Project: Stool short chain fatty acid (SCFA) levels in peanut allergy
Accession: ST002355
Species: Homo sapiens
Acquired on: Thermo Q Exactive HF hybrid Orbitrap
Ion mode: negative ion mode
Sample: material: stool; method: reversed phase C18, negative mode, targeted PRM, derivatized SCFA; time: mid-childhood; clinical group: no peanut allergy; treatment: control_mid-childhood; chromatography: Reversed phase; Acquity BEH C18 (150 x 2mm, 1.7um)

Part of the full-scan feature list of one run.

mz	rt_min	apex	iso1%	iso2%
258.0524	4.02	3.3e4	-	-
366.1775	4.02	3.2e4	-	-
360.1400	4.02	2.9e4	-	-
315.0742	4.02	2.8e4	-	-
343.1052	4.02	2.7e4	-	-
334.1211	4.02	2.5e4	-	-
222.0519	4.02	2.4e4	-	-
318.0927	4.02	1.8e4	-	-
163.0029	4.02	1.7e4	-	-
357.1211	4.02	1.6e4	-	-
329.0897	4.02	1.1e4	-	-
194.0566	4.02	3.1e4	-	-
178.9772	4.02	2.9e4	-	-
165.0186	4.02	2.9e4	-	-
154.9897	4.02	2.8e4	-	-
195.0019	4.02	2.1e4	-	-
170.9848	4.02	2.0e4	-	-
159.1020	4.02	1.6e4	-	-
208.0724	4.02	1.5e4	-	-
173.1177	4.02	1.3e4	-	-
179.0344	4.02	1.1e4	-	-
152.0345	4.02	1.1e4	-	-
181.9466	4.03	8.9e3	-	-
190.9759	4.04	1.7e4	-	-
197.0663	4.04	8.7e3	-	-
227.9667	4.05	7.4e3	-	-
194.9054	4.06	1.7e4	-	-
396.8915	4.06	1.4e4	-	-
172.8706	4.06	1.1e4	-	-
358.8417	4.06	1.8e4	-	-
281.9144	4.06	1.2e4	-	-
280.8251	4.06	1.1e4	-	-
388.8008	4.06	1.1e4	-	-
269.8453	4.06	1.1e4	-	-
261.9199	4.06	9.6e3	-	-
406.8470	4.06	9.3e3	-	-
385.8338	4.06	9.0e3	-	-
194.9326	4.06	8.7e3	-	-
249.0630	4.07	1.2e4	-	-
211.8305	4.08	2.9e4	-	-
322.8870	4.08	1.8e4	-	-
281.0894	4.08	1.7e4	-	-
207.9850	4.08	1.3e4	-	-
258.8569	4.08	1.0e4	-	-
253.8269	4.08	9.7e3	-	-
256.8221	4.08	8.6e3	-	-
325.8445	4.08	8.1e3	-	-
305.9181	4.08	6.4e3	-	-
366.8701	4.08	9.0e3	-	-
255.8618	4.08	7.5e3	-	-
233.9359	4.08	6.4e3	-	-
195.9242	4.08	1.3e4	-	-
186.8922	4.08	1.2e4	-	-
314.8743	4.08	1.2e4	-	-
186.9335	4.08	8.8e3	-	-
236.8575	4.08	8.6e3	-	-
185.8777	4.08	8.2e3	-	-
340.8548	4.08	7.7e3	-	-
193.9262	4.09	1.5e4	-	-
334.8809	4.09	1.3e4	-	-
318.8753	4.09	1.2e4	-	-
208.8398	4.09	1.2e4	-	-
220.8489	4.09	1.1e4	-	-
231.8712	4.09	9.9e3	-	-
340.8599	4.09	9.5e3	-	-
175.9297	4.09	7.0e3	-	-
264.8595	4.09	2.2e4	-	-
200.8896	4.09	1.0e4	-	-
244.9003	4.09	8.7e3	-	-
203.8792	4.09	8.5e3	-	-
367.9067	4.09	7.4e3	-	-
150.9336	4.10	1.5e4	-	-
181.8384	4.10	1.3e4	-	-
294.8308	4.10	1.1e4	-	-
169.9068	4.10	8.4e3	-	-
265.8866	4.10	7.7e3	-	-
161.8563	4.10	7.4e3	-	-
355.8939	4.10	7.0e3	-	-
208.8245	4.10	1.2e4	-	-
291.8542	4.10	7.9e3	-	-
164.8968	4.11	3.4e4	-	-
218.9632	4.11	2.5e4	-	-
330.8996	4.11	1.8e4	-	-
223.8479	4.11	1.3e4	-	-
278.8535	4.11	1.2e4	-	-
320.8646	4.11	1.1e4	-	-
220.9498	4.11	1.1e4	-	-
258.8191	4.11	7.9e3	-	-
363.8698	4.11	6.8e3	-	-
201.8017	4.11	2.5e4	-	-
262.8514	4.11	2.5e4	-	-
377.8442	4.11	2.1e4	-	-
208.8368	4.11	2.0e4	-	-
299.9911	4.11	1.6e4	-	-
172.9573	4.11	1.5e4	-	-
161.1003	4.11	1.3e4	-	-
166.8938	4.11	1.2e4	-	-
211.9180	4.11	1.1e4	-	-
229.9877	4.11	8.8e3	-	-
324.8825	4.11	8.6e3	-	-
303.9378	4.11	7.2e3	-	-
171.9311	4.12	1.9e4	-	-
230.9088	4.12	1.5e4	-	-
291.8840	4.12	1.4e4	-	-
252.8834	4.12	1.2e4	-	-
216.8687	4.12	1.1e4	-	-
174.8281	4.12	1.0e4	-	-
227.9127	4.12	9.8e3	-	-
266.8549	4.12	9.8e3	-	-
205.7871	4.12	6.6e3	-	-
263.8495	4.12	6.2e3	-	-
311.8522	4.12	2.0e4	-	-
217.8538	4.12	1.6e4	-	-
198.8944	4.12	1.2e4	-	-
387.8343	4.12	9.9e3	-	-
294.9861	4.12	9.9e3	-	-
267.9532	4.12	9.4e3	-	-
248.9188	4.12	8.4e3	-	-
199.0468	4.12	6.6e3	-	-
201.9058	4.12	2.3e4	-	-
161.9021	4.12	1.6e4	-	-
200.8804	4.12	1.2e4	-	-
175.9239	4.12	1.2e4	-	-
194.8553	4.12	1.2e4	-	-
186.9138	4.12	8.9e3	-	-
155.0454	4.12	8.2e3	-	-
299.8415	4.12	7.0e3	-	-
230.9136	4.12	6.9e3	-	-
445.8319	4.12	6.2e3	-	-
218.8537	4.13	2.6e4	-	-
307.8752	4.13	2.6e4	-	-
198.8849	4.13	2.3e4	-	-
193.9317	4.13	2.2e4	-	-
161.8491	4.13	1.7e4	-	-
161.9128	4.13	1.4e4	-	-
236.8874	4.13	1.3e4	-	-
204.9366	4.13	1.0e4	-	-
222.0883	4.13	8.5e3	-	-
184.8967	4.13	1.9e4	-	-
292.9092	4.13	1.3e4	-	-
299.8280	4.13	1.3e4	-	-
191.8673	4.13	1.1e4	-	-
345.8646	4.13	9.6e3	-	-
268.8686	4.13	8.9e3	-	-
177.9403	4.13	8.6e3	-	-
218.8660	4.13	8.2e3	-	-
225.8460	4.13	7.4e3	-	-
188.9071	4.13	6.7e3	-	-
390.8749	4.13	6.7e3	-	-
300.9195	4.13	6.6e3	-	-
176.8835	4.14	2.9e4	-	-
153.9324	4.14	2.4e4	-	-
256.8466	4.14	2.4e4	-	-
242.8747	4.14	1.2e4	-	-
378.7790	4.14	1.2e4	-	-
392.8468	4.14	1.1e4	-	-
343.8936	4.14	6.6e3	-	-
213.8729	4.14	2.8e4	-	-
251.8223	4.14	2.5e4	-	-
184.8947	4.14	2.4e4	-	-
253.8608	4.14	2.4e4	-	-
309.8798	4.14	2.2e4	-	-
325.9014	4.14	2.2e4	-	-
251.8637	4.14	2.1e4	-	-
321.9039	4.14	1.8e4	-	-
259.8562	4.14	1.8e4	-	-
190.9467	4.14	1.7e4	-	-
291.8749	4.14	1.4e4	-	-
332.8471	4.14	1.0e4	-	-
243.9263	4.14	1.0e4	-	-
253.8194	4.14	9.0e3	-	-
287.9130	4.14	8.9e3	-	-
269.9262	4.14	8.7e3	-	-
240.9028	4.14	8.2e3	-	-
196.0723	4.14	8.0e3	-	-
211.9078	4.14	7.8e3	-	-
161.9250	4.14	7.7e3	-	-
369.9061	4.14	7.4e3	-	-
185.9156	4.15	3.2e4	-	-
311.8338	4.15	3.0e4	-	-
352.8724	4.15	2.4e4	-	-
206.8399	4.15	2.1e4	-	-
233.8561	4.15	1.5e4	-	-
319.8099	4.15	1.2e4	-	-
211.9142	4.15	9.8e3	-	-
228.9635	4.15	9.2e3	-	-
327.8597	4.15	9.1e3	-	-
306.8593	4.15	8.4e3	-	-
228.9028	4.15	8.2e3	-	-
366.8702	4.15	6.9e3	-	-
324.8590	4.15	3.1e4	-	-
235.9896	4.15	2.3e4	-	-
163.9406	4.15	2.3e4	-	-
226.9006	4.15	1.6e4	-	-
321.9428	4.15	1.4e4	-	-
357.8578	4.15	1.3e4	-	-
179.8917	4.15	1.2e4	-	-
379.8398	4.15	8.7e3	-	-
234.9293	4.15	7.4e3	-	-
289.9371	4.16	1.1e4	-	-
